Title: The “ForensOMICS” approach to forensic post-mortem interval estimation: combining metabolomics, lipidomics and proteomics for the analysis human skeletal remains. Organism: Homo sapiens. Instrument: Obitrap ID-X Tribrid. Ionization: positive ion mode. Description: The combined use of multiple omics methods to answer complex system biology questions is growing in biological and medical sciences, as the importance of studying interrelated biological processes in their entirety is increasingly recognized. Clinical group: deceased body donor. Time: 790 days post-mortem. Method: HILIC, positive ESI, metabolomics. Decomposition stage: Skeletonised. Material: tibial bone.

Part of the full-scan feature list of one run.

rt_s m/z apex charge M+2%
112 228.1952 2.1e6 1 -
112 558.9162 1.2e6 2 -
112 617.4597 7.2e5 - -
112 562.9145 7.1e5 - -
112 482.8603 7.1e5 - -
112 540.9012 5.8e5 2 -
112 465.4040 3.9e5 - -
112 526.8866 4.0e5 - -
113 126.0546 8.6e5 - -
113 650.9672 4.7e5 2 -
113 521.3840 4.1e5 2 -
113 548.8994 3.8e5 - -
113 637.4670 3.3e7 2 -
113 615.9554 2.4e7 2 -
113 579.4251 1.8e7 2 -
113 557.9136 9.2e6 2 -
113 437.3733 4.7e6 - -
113 536.4023 3.1e6 - -
113 584.9278 7.4e5 2 -
113 606.9407 6.3e5 - -
113 330.2090 4.3e5 - -
114 659.4801 2.9e7 2 -
114 681.4932 2.5e7 2 -
114 601.4383 1.8e7 2 -
114 623.4514 1.5e7 2 -
114 628.9538 6.4e5 - -
114 683.4989 5.4e5 - -
114 495.4264 4.5e5 - -
115 423.3580 4.7e5 1 -
115 647.4703 3.8e5 - -
115 672.9797 4.4e5 2 -
116 682.9980 2.7e6 - -
116 207.1586 1.4e6 1 -
116 173.4584 1.0e6 - -
116 661.4865 7.0e5 - -
116 409.3423 4.5e5 1 -
116 669.4840 4.4e5 - -
116 703.5064 2.8e7 2 -
116 645.4647 1.8e7 2 -
116 592.9265 4.3e5 - -
